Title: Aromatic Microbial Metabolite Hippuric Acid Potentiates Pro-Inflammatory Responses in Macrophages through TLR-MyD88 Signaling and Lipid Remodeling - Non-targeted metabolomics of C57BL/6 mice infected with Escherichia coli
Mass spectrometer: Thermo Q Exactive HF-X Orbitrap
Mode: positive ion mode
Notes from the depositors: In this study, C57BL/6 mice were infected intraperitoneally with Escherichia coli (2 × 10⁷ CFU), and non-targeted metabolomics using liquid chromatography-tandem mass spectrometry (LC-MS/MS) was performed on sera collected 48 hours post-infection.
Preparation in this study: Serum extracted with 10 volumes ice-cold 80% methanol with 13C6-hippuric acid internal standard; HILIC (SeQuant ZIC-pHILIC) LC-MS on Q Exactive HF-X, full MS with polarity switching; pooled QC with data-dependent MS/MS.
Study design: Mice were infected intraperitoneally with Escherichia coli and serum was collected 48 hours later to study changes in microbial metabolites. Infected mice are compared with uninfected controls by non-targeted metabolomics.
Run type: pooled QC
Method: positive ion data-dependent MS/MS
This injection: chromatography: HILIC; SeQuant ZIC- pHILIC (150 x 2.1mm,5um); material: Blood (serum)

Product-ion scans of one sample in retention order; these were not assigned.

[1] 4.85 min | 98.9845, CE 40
S (> 50 %)	98.9844
W (≤ 15 %)	99.0558 99.0919 99.0999

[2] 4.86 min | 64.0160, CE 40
S (> 50 %)	51.7374 56.7779

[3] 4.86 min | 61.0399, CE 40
S (> 50 %)	61.0399
W (≤ 15 %)	59.9338

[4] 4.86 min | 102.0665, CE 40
S (> 50 %)	60.0811 74.0967

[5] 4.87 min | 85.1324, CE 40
S (> 50 %)	68.1297 85.1325
M (15–50 %)	66.1156

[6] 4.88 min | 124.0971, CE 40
S (> 50 %)	83.0608

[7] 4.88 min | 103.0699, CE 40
S (> 50 %)	72.5510 95.0492

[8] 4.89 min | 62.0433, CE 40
S (> 50 %)	62.0371 62.0432

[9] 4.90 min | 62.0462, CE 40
S (> 50 %)	62.0371 62.0432

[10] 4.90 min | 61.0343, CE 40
S (> 50 %)	61.0399

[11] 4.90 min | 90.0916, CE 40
S (> 50 %)	72.0809 90.0916
W (≤ 15 %)	75.0384

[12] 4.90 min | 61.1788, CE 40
S (> 50 %)	61.0400

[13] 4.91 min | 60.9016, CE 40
S (> 50 %)	61.0400
W (≤ 15 %)	59.5872 68.4955 74.6169 75.8518 85.8643 87.9247 103.3112 104.8819 125.7643 198.6142 306.2484

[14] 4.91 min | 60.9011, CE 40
S (> 50 %)	61.0400

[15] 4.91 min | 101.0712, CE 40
S (> 50 %)	59.0607

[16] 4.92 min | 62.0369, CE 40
S (> 50 %)	62.0371 62.0432

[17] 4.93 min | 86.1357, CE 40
S (> 50 %)	71.0731
M (15–50 %)	58.0654
W (≤ 15 %)	56.0497 69.0338

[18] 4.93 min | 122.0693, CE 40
S (> 50 %)	52.0061 104.0706

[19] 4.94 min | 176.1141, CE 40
S (> 50 %)	129.1049
W (≤ 15 %)	70.8803 91.9545 111.0812 116.9506 118.0866 149.0240 169.9359 176.1129

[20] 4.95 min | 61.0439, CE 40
S (> 50 %)	61.0400
W (≤ 15 %)	52.9616

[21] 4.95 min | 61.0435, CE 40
S (> 50 %)	61.0400

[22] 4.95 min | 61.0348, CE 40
S (> 50 %)	61.0400

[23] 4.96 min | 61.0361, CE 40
S (> 50 %)	61.0400
W (≤ 15 %)	54.1717

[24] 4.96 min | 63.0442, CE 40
S (> 50 %)	63.0442

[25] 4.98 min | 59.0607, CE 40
S (> 50 %)	59.0607
W (≤ 15 %)	53.9004

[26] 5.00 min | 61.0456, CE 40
S (> 50 %)	61.0400

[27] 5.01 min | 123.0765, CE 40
S (> 50 %)	80.0497 81.0698
M (15–50 %)	61.0445

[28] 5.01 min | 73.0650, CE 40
S (> 50 %)	73.0650
W (≤ 15 %)	64.8521

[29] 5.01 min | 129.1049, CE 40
S (> 50 %)	129.1050
M (15–50 %)	84.0447 111.0814
W (≤ 15 %)	72.0321 100.0932

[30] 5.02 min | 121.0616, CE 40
S (> 50 %)	61.0401
M (15–50 %)	66.9719 67.7296 70.2443 82.8831 103.6772

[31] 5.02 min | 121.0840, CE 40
S (> 50 %)	61.0399 65.2713 113.4438

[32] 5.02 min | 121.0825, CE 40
S (> 50 %)	61.0400
W (≤ 15 %)	75.9024 87.9064 102.8895 104.0578 121.0845

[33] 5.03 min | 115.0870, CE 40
S (> 50 %)	72.0808 98.0604 115.0867
M (15–50 %)	55.0545
W (≤ 15 %)	97.0839

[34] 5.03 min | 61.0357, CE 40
S (> 50 %)	61.0400
W (≤ 15 %)	87.2914 94.6223 103.6202 118.9408 217.3115 227.8744 241.8708 299.5801 304.2062 308.7798 309.8467 314.6750 369.5023

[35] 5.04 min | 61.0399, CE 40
S (> 50 %)	61.0400

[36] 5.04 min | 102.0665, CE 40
S (> 50 %)	65.6228 95.0869 95.3778

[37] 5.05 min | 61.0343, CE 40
S (> 50 %)	61.0400

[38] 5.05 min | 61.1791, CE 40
S (> 50 %)	61.0400
W (≤ 15 %)	67.8885 93.4797 112.2424 188.7754 338.1140

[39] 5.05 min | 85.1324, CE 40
S (> 50 %)	68.1297 85.1324
M (15–50 %)	66.1156

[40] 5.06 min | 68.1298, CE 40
S (> 50 %)	66.1156
W (≤ 15 %)	68.1298

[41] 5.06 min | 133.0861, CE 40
S (> 50 %)	62.4382 63.4244 83.8396 105.0699 125.3019

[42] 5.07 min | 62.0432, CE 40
S (> 50 %)	62.0371 62.0432

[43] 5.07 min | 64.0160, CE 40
S (> 50 %)	50.2048 50.3267 51.4178 51.7553 52.3886 53.3814 53.4273 54.6232 54.9261 56.9017 56.9057 59.5185 60.8371

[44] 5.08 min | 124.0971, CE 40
S (> 50 %)	83.0603 96.0446

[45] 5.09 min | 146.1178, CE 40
S (> 50 %)	100.1124 120.3547

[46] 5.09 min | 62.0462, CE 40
S (> 50 %)	62.0371 62.0433

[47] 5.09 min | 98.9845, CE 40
S (> 50 %)	98.9845
W (≤ 15 %)	99.0553 99.0918 99.0993

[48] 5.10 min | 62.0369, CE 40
S (> 50 %)	62.0371 62.0432

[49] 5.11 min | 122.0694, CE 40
S (> 50 %)	95.0497 104.0710 105.0612
M (15–50 %)	101.9376

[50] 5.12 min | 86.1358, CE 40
S (> 50 %)	71.0732
W (≤ 15 %)	55.0596 56.0499 58.0655

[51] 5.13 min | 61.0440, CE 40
S (> 50 %)	61.0400

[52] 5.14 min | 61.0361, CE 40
S (> 50 %)	61.0400

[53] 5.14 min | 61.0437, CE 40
S (> 50 %)	61.0400

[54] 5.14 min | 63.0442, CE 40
S (> 50 %)	63.0442

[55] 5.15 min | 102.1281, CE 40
S (> 50 %)	102.1282
W (≤ 15 %)	60.0813

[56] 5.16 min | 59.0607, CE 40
S (> 50 %)	59.0608
W (≤ 15 %)	50.3586 53.6724

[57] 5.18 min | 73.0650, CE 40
S (> 50 %)	73.0650

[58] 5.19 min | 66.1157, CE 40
S (> 50 %)	66.1156
W (≤ 15 %)	59.9948 62.0875

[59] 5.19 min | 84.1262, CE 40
S (> 50 %)	66.1156 67.1235 68.1298 84.1261
M (15–50 %)	65.1094
W (≤ 15 %)	50.2409 56.0499 70.3480

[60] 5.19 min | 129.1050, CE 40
S (> 50 %)	129.1050
M (15–50 %)	111.0814
W (≤ 15 %)	68.0610 83.0601 84.0448 98.0782 100.0509 100.0935 101.0699 110.0458 127.0899

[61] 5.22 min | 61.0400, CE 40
S (> 50 %)	61.0400
W (≤ 15 %)	55.9912

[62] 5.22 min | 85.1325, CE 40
S (> 50 %)	68.1297 85.1325
M (15–50 %)	66.1156

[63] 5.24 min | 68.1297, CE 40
S (> 50 %)	66.1157
W (≤ 15 %)	68.1297

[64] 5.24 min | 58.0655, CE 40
S (> 50 %)	58.0655
W (≤ 15 %)	56.0498

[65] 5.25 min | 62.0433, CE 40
S (> 50 %)	62.0372 62.0433

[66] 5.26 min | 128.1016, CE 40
S (> 50 %)	128.1009
M (15–50 %)	110.0781 111.0815
W (≤ 15 %)	64.9568 82.0657 98.0784 99.0906 100.0937

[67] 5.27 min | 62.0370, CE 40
S (> 50 %)	62.0371 62.0433

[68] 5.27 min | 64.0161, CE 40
S (> 50 %)	52.2258 58.7280

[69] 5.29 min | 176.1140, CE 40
S (> 50 %)	129.1050
W (≤ 15 %)	100.0936 111.0814 114.0730 140.0796 176.1140

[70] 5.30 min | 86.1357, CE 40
S (> 50 %)	71.0732
W (≤ 15 %)	56.0498 58.0653

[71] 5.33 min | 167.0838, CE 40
S (> 50 %)	121.0846
M (15–50 %)	120.0811
W (≤ 15 %)	94.0736 103.0546 104.0579 108.0530 132.0530 150.0641

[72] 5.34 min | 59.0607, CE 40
S (> 50 %)	58.0655 59.0607
W (≤ 15 %)	59.0496

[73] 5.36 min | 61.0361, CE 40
S (> 50 %)	61.0400

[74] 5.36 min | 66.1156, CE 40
S (> 50 %)	66.1156
W (≤ 15 %)	59.0630 62.0875

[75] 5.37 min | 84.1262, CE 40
S (> 50 %)	56.0498
W (≤ 15 %)	69.0012

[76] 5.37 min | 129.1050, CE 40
S (> 50 %)	129.1050
M (15–50 %)	111.0814
W (≤ 15 %)	83.0600 84.0449 98.0780 100.0938

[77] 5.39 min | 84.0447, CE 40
S (> 50 %)	84.0447
M (15–50 %)	56.0499

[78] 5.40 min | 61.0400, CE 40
S (> 50 %)	61.0400
W (≤ 15 %)	52.9999

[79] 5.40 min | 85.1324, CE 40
S (> 50 %)	68.1297 85.1324
M (15–50 %)	66.1156

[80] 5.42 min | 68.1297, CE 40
S (> 50 %)	66.1156
W (≤ 15 %)	68.1298

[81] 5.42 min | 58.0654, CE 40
S (> 50 %)	58.0655
W (≤ 15 %)	56.0498

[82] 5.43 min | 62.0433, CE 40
S (> 50 %)	62.0371 62.0432

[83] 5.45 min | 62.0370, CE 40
S (> 50 %)	62.0371 62.0433

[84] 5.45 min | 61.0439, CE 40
S (> 50 %)	61.0400
W (≤ 15 %)	59.5041

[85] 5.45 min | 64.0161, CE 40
S (> 50 %)	52.9850

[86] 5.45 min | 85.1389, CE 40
S (> 50 %)	68.1297
M (15–50 %)	66.1156

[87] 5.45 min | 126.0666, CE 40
S (> 50 %)	126.0667
W (≤ 15 %)	105.0399 109.0402

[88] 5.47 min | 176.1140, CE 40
S (> 50 %)	129.1050
W (≤ 15 %)	111.0813 114.0729 140.0796 176.1138

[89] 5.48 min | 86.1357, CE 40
S (> 50 %)	71.0730
M (15–50 %)	52.0520 58.0654 64.0962

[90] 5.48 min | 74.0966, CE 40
S (> 50 %)	74.0966
W (≤ 15 %)	59.0732

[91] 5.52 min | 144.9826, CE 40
S (> 50 %)	85.0847 121.9666
M (15–50 %)	100.0480 130.0128
